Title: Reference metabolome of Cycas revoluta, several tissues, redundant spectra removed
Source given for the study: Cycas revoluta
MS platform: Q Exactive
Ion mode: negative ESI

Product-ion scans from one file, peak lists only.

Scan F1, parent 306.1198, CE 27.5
**strong, 50-100%** 61.9884

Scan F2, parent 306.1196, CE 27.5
**strong, 50-100%** 61.9883

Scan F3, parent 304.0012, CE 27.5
**strong, 50-100%** 59.0138 61.9883
**medium, 15-50%** 160.0166 161.0119 161.9895
**weak, 0-15%** 60.0171 117.0046 118.0053 119.0015 159.0150 162.0159 202.0275 203.0242 204.0009 303.9996

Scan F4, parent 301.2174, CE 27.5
**strong, 50-100%** 301.2176
**weak, 0-15%** 153.0674 270.9942

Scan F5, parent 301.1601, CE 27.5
**strong, 50-100%** 301.1601
**weak, 0-15%** 59.0139 61.9884 86.9264 91.9979 155.0587 286.1366

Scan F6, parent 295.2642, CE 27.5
**strong, 50-100%** 295.2643

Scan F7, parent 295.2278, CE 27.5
**strong, 50-100%** 295.2281
**medium, 15-50%** 59.0139
**weak, 0-15%** 51.2109 53.1827 106.7185 127.2893 184.4104

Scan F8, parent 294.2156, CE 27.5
**strong, 50-100%** 294.2155
**weak, 0-15%** 61.9885 96.9602 101.1046 164.0656 185.1193 186.1219 222.1584 237.8522 276.2048

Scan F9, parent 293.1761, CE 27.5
**strong, 50-100%** 220.1471 221.1549
**medium, 15-50%** 236.1056
**weak, 0-15%** 71.0138 177.0922 192.1159 205.1236 293.1761

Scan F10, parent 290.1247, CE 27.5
**strong, 50-100%** 61.9883

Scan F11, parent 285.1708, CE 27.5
**strong, 50-100%** 59.0138

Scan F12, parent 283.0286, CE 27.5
**strong, 50-100%** 59.0138 201.0257
**weak, 0-15%** 157.0358 159.0150

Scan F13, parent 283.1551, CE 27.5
**strong, 50-100%** 59.0139

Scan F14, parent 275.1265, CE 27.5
**strong, 50-100%** 59.0138 193.1235 275.1267
**weak, 0-15%** 99.0066 116.9286 192.9583

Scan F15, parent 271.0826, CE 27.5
**strong, 50-100%** 174.0170 241.0512
**medium, 15-50%** 213.0559 256.0749
**weak, 0-15%** 71.0138 112.9880 142.9983 185.0608 195.0453 212.0473 223.0413

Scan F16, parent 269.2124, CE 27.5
**strong, 50-100%** 269.2124
**weak, 0-15%** 251.2011

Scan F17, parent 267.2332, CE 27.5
**strong, 50-100%** 267.2333
**weak, 0-15%** 68.0860

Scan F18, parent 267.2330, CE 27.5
**strong, 50-100%** 267.2332
**weak, 0-15%** 59.0139

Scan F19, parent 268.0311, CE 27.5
**strong, 50-100%** 61.9883

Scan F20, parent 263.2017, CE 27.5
**strong, 50-100%** 263.2018
**weak, 0-15%** 229.8034 246.3004

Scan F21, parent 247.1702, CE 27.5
**strong, 50-100%** 247.1704
**weak, 0-15%** 231.1391

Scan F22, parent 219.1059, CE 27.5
**strong, 50-100%** 59.0138

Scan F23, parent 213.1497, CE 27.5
**strong, 50-100%** 213.1500
**medium, 15-50%** 183.1390 195.1391

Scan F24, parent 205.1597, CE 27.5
**strong, 50-100%** 205.1599
**weak, 0-15%** 152.1391 189.1292

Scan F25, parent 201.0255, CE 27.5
**strong, 50-100%** 59.0139
**weak, 0-15%** 157.0354 201.0257

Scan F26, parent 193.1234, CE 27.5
**strong, 50-100%** 89.3427 92.1015 112.5241 135.4561 161.7339 182.3296 193.1236
**medium, 15-50%** 54.4118

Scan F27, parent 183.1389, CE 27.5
**strong, 50-100%** 183.1390
**weak, 0-15%** 62.2304

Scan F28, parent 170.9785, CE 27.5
**strong, 50-100%** 59.0139 78.9590 117.0045
**medium, 15-50%** 74.9938 170.9786
**weak, 0-15%** 73.9861 96.9697 118.0054 128.9679

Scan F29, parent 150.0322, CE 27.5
**strong, 50-100%** 122.0374 150.0324
**medium, 15-50%** 59.0138 136.0164

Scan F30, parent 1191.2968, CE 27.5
**strong, 50-100%** 293.0460 577.1574
**medium, 15-50%** 413.0887
**weak, 0-15%** 117.0345 173.0245 175.0037 283.0614 311.0566

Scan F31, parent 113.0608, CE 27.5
**strong, 50-100%** 68.9957

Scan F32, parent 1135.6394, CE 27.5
**strong, 50-100%** 152.9960 245.0433 481.2579
**medium, 15-50%** 78.9590 171.0064 253.2176

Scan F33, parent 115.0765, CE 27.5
**strong, 50-100%** 115.0765
**weak, 0-15%** 71.0137 89.0148

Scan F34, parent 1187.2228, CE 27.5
**strong, 50-100%** 105.0266 348.9491 600.8873 619.8333

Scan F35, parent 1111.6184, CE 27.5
**strong, 50-100%** 271.0615
**medium, 15-50%** 119.0502 151.0038
**weak, 0-15%** 93.0345 107.0139 177.0195 433.1144 677.4981

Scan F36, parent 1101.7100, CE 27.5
**strong, 50-100%** 281.2488
**medium, 15-50%** 506.3255
**weak, 0-15%** 78.9589

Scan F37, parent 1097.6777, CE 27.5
**strong, 50-100%** 279.2332 504.3105
**weak, 0-15%** 78.9591

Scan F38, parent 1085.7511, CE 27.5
**strong, 50-100%** 277.2173
**medium, 15-50%** 279.2332 291.1966 309.2073
**weak, 0-15%** 101.0245 235.0819 247.2073 253.0929

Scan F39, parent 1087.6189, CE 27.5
**strong, 50-100%** 152.9959
**medium, 15-50%** 78.9590 433.2367
**weak, 0-15%** 96.9696 171.0064

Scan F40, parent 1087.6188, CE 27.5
**strong, 50-100%** 152.9959
**medium, 15-50%** 78.9590 433.2363
**weak, 0-15%** 96.9694 171.0064

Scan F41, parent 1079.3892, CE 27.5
**strong, 50-100%** 557.1795
**medium, 15-50%** 329.1393
**weak, 0-15%** 269.0823 283.0993 311.0935 314.1169 326.1174 341.1395 359.1478
